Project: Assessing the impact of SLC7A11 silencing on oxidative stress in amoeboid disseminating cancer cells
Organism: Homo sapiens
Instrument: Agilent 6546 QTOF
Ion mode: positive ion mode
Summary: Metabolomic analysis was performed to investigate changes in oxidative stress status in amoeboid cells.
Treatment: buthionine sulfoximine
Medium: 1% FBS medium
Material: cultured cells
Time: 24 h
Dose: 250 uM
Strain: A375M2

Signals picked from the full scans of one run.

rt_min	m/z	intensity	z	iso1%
12.71	1035.038	1.6e4	-	-
12.71	1293.284	1.5e4	2	105
12.71	941.125	1.5e4	-	-
12.71	1150.261	1.3e4	-	-
12.71	1293.170	1.1e4	-	-
12.71	1169.591	9.1e3	-	-
12.71	1037.436	8.9e3	-	-
12.71	1169.361	7.3e3	-	-
12.71	1296.539	7.0e3	-	-
12.71	1171.926	6.6e3	-	-
12.71	1282.790	6.5e3	2	106
12.71	1478.324	6.2e3	-	-
12.71	1293.051	6.1e3	-	-
12.71	1299.414	6.1e3	2	169
12.73	1293.417	1.8e4	-	-
12.73	1293.295	1.6e4	2	101
12.73	431.219	1.2e4	-	-
12.73	355.132	1.0e4	-	-
12.73	1150.370	1.0e4	-	-
12.73	1460.342	8.9e3	-	-
12.73	1037.132	8.8e3	-	-
12.73	1169.603	8.6e3	-	-
12.73	1169.484	8.1e3	-	-
12.73	1150.486	8.1e3	-	-
12.73	1037.037	8.1e3	-	-
12.73	1477.900	8.0e3	-	-
12.73	943.036	7.8e3	-	-
12.73	1152.591	7.8e3	-	-
12.73	1138.150	7.6e3	-	-
12.73	1172.041	7.4e3	-	-
12.73	943.214	6.9e3	-	-
12.73	1299.544	6.6e3	2	152
12.73	1171.808	6.0e3	-	-
12.73	1054.829	5.9e3	-	-
12.73	1042.226	5.9e3	-	-
12.73	1169.816	5.9e3	-	-
12.75	1035.138	2.0e4	-	-
12.75	941.038	1.2e4	-	-
12.75	1035.052	1.2e4	-	-
12.75	1315.537	1.1e4	-	-
12.75	1152.264	1.1e4	-	-
12.75	1022.442	1.0e4	-	-
12.75	1037.235	9.9e3	2	62
12.75	1294.050	9.5e3	-	-
12.75	941.216	9.5e3	-	-
12.75	1478.049	9.5e3	-	-
12.75	1294.038	9.2e3	-	-
12.75	1037.337	8.4e3	-	-
12.75	1152.154	8.4e3	3	113
12.75	1293.162	8.4e3	2	183
12.75	942.945	8.1e3	-	-
12.75	940.761	8.0e3	-	-
12.75	1149.479	8.0e3	3	294
12.75	941.309	7.9e3	-	-
12.75	1478.035	7.4e3	-	-
12.75	1315.790	7.4e3	-	-
12.75	1052.729	7.1e3	-	-
12.75	1152.612	6.9e3	-	-
12.75	1277.547	6.9e3	-	-
12.75	1154.922	6.2e3	-	-
12.76	1034.836	1.6e4	2	62
12.76	1150.152	1.5e4	-	-
12.76	1022.744	1.3e4	-	-
12.76	1149.725	1.2e4	-	-
12.76	1024.948	9.0e3	-	-
12.76	1152.142	8.9e3	-	-
12.76	1296.410	8.7e3	-	-
12.76	1293.302	8.7e3	2	185
12.76	1169.473	8.5e3	-	-
12.76	1315.417	8.0e3	-	-
12.76	1152.252	7.7e3	-	-
12.76	1315.158	7.1e3	-	-
12.76	1478.340	7.1e3	-	-
12.76	1477.917	6.6e3	-	-
12.76	1152.036	6.6e3	3	144
12.76	1054.740	6.5e3	-	-
12.76	1052.630	6.3e3	-	-
12.76	1296.423	6.2e3	-	-
12.76	1293.032	5.9e3	-	-
12.78	1149.930	1.9e4	-	-
12.78	1293.552	1.6e4	-	-
12.78	1293.919	1.2e4	-	-
12.78	1293.433	1.2e4	-	-
12.78	1034.735	1.1e4	2	137
12.78	1478.193	1.1e4	-	-
12.78	940.947	1.0e4	-	-
12.78	1035.436	1.0e4	-	-
12.78	1135.716	8.3e3	3	140
12.78	1478.470	8.3e3	-	-
12.78	940.860	7.2e3	-	-
12.78	1296.162	7.1e3	-	-
12.78	1034.632	6.7e3	-	-
12.78	1163.589	6.3e3	-	-
12.78	943.120	5.9e3	-	-
12.80	940.849	8.7e3	-	-
12.80	1022.646	7.4e3	-	-
12.80	1047.441	6.0e3	-	-
12.81	475.246	1.6e4	-	-
12.81	497.163	1.1e4	-	-
12.81	1138.481	8.3e3	-	-
